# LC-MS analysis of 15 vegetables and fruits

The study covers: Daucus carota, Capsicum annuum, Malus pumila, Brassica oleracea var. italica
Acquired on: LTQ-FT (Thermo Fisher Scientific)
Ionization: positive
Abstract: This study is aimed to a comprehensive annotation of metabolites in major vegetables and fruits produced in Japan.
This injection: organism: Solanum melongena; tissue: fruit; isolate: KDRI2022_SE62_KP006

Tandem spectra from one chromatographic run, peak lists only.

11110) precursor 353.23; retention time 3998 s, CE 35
195.06 51
225.07 20
317.25 6
335.20 100
344.12 7

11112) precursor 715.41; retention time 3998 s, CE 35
227.01 21
256.98 9
331.29 4
348.33 7
349.17 62
367.07 83
384.22 19
385.10 100
399.18 5
538.07 5
539.18 10
556.07 11
557.10 48
558.08 6
587.14 36
588.19 11
678.25 6
679.28 13
696.30 22
697.26 27

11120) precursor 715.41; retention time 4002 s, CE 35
227.00 17
257.02 5
348.42 7
349.27 54
366.10 9
367.10 67
384.27 17
385.07 100
399.22 5
539.14 7
556.30 15
557.11 35
558.08 5
570.08 4
587.11 30
588.13 11
678.18 9
679.29 9
696.20 16
697.26 28

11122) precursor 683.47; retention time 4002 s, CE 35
317.26 16
324.23 5
335.17 38
353.21 73
355.25 6
369.22 4
370.46 4
371.10 11
475.40 4
486.64 7
489.07 6
491.16 7
509.27 11
518.54 7
525.22 43
578.65 5
598.29 4
604.48 10
605.62 7
629.09 5
629.95 5
639.35 8
646.89 11
647.66 9
655.80 4
665.21 100
665.86 8
666.47 5

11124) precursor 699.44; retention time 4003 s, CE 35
211.10 6
333.25 12
351.10 10
369.18 100
541.14 5
681.51 9

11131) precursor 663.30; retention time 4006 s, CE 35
271.22 10
291.22 7
301.10 6
304.33 19
337.25 39
343.10 7
344.79 8
414.94 9
435.22 28
439.36 5
453.06 30
471.10 8
482.50 10
483.39 12
491.11 10
546.52 15
554.32 7
575.31 6
607.24 9
626.68 14
627.36 32
636.64 10
643.19 9
644.73 75
645.48 100
646.09 5
651.28 6
653.45 12

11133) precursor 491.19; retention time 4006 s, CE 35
299.15 100
346.98 10
369.55 5
417.18 4
428.49 7
431.40 4
455.88 10
463.14 8
472.42 15
473.30 19

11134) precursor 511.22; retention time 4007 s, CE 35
219.14 6
319.20 100
349.25 6
492.14 7
493.26 14

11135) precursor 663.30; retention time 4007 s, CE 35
254.41 12
304.09 19
320.54 8
336.18 20
337.27 15
354.16 10
373.27 8
387.32 8
426.03 8
437.11 6
473.93 8
482.47 8
516.21 8
551.19 10
552.33 8
560.50 6
584.46 9
607.33 16
617.90 13
627.29 26
628.42 28
635.93 7
637.22 11
644.00 11
646.22 100
649.45 23
655.33 14
663.69 9

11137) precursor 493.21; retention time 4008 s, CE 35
301.13 100
475.32 6

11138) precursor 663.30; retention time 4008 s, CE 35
287.30 7
301.34 8
305.01 7
334.10 5
337.35 23
348.14 7
369.53 14
406.97 5
409.33 5
447.42 6
453.15 30
466.14 6
470.41 7
471.06 7
475.25 11
482.35 8
489.42 6
490.33 6
501.81 6
555.16 6
556.35 6
567.27 10
589.36 6
620.46 5
627.65 11
640.09 8
644.47 80
645.29 100

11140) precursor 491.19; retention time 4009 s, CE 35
256.20 4
291.29 6
299.16 100
401.33 7
403.21 7
404.35 9
431.30 7
432.06 6
472.26 9
473.23 38

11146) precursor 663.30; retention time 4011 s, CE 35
281.05 6
291.14 10
304.28 19
337.24 19
343.19 11
370.21 8
411.14 8
415.31 7
435.22 12
453.25 11
470.27 10
470.89 12
482.24 20
483.41 10
488.76 10
497.32 8
501.22 10
556.35 6
605.36 7
607.49 9
616.46 9
619.55 12
626.29 7
627.23 23
644.54 71
645.33 100
646.60 7
647.59 8

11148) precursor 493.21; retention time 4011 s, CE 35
162.99 4
301.04 100
475.25 7

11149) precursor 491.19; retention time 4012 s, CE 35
299.08 100
328.81 4
351.23 4
393.47 5
403.19 4
445.46 5
473.26 18
474.39 6

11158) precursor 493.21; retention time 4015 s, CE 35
301.09 100
475.31 6

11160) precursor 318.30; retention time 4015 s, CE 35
283.26 41
301.23 100

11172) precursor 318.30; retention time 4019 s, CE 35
282.51 8
283.36 42
300.36 13
301.27 100

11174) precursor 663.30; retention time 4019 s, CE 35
278.90 20
304.14 41
338.36 25
343.31 21
370.31 17
417.48 20
444.35 47
471.67 37
473.00 17
484.30 32
492.31 18
500.24 28
502.08 23
516.41 17
556.34 22
583.35 26
591.68 47
605.60 21
618.82 19
619.58 22
620.49 29
621.23 17
622.24 24
628.40 30
629.15 19
645.69 58
646.33 100
656.18 20

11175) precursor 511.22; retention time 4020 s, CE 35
301.10 8
319.19 100
349.27 4
493.45 7
494.40 4

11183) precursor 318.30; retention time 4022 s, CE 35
283.27 40
301.20 100

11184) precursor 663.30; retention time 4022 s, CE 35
265.28 35
283.20 44
306.90 23
313.12 41
343.07 65
344.01 30
348.07 23
373.00 23
414.44 23
424.54 45
460.31 25
472.02 34
482.33 52
491.30 24
499.36 38
507.24 36
549.87 51
551.47 33
583.62 38
591.03 32
593.24 26
597.09 35
626.54 27
635.86 24
644.99 39
645.74 35
646.39 100
647.73 76

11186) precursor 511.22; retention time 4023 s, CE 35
301.14 8
305.02 5
319.16 100
349.29 7
475.50 5
492.58 5
493.34 11

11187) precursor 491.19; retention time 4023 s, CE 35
169.00 7
180.13 12
206.82 8
274.29 6
291.38 6
295.55 6
298.92 49
300.07 100
305.07 4
318.25 7
332.40 8
351.30 28
362.22 5
378.20 11
400.45 5
424.61 5
429.06 15
430.78 9
446.25 22
473.31 5
474.45 20
475.62 8
483.52 15

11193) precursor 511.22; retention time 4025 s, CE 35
301.19 8
319.17 100
323.25 5
385.40 6
442.78 4
493.32 9

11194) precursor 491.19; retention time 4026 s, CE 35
162.15 6
205.14 5
263.96 4
271.16 5
283.32 5
299.15 37
300.23 100
351.20 13
374.25 5
390.65 5
394.27 4
425.19 9
431.24 22
446.63 9
447.40 5
456.98 5
473.60 7
474.30 38
477.69 6

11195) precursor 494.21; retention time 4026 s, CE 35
260.12 5
301.09 55
302.14 100
353.24 9
458.22 5
475.18 5
476.24 17
477.25 4
484.97 6

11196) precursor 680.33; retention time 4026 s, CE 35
299.85 7
301.09 9
308.31 11
309.47 7
319.54 9
338.01 8
352.46 9
354.07 8
370.84 13
442.96 7
452.93 21
470.57 9
471.18 17
502.23 8
509.37 10
518.38 12
531.46 7
534.70 9
542.46 8
577.98 12
589.95 13
614.17 9
627.24 12
644.90 22
646.35 8
652.44 9
661.42 28
662.61 100

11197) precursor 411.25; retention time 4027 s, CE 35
142.85 5
191.03 8
227.13 7
249.16 5
292.83 14
294.95 8
296.50 5
297.17 61
317.24 7
323.21 6
337.04 8
347.14 4
351.33 8
353.18 6
364.19 5
365.40 8
375.07 10
377.41 5
379.10 28
383.13 20
392.34 32
393.33 100

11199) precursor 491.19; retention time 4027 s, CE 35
162.83 5
172.90 4
185.31 6
299.02 44
300.13 100
322.08 4
348.24 7
351.35 16
368.14 4
375.90 4
394.31 4
430.73 10
459.72 5
474.28 29
483.27 8
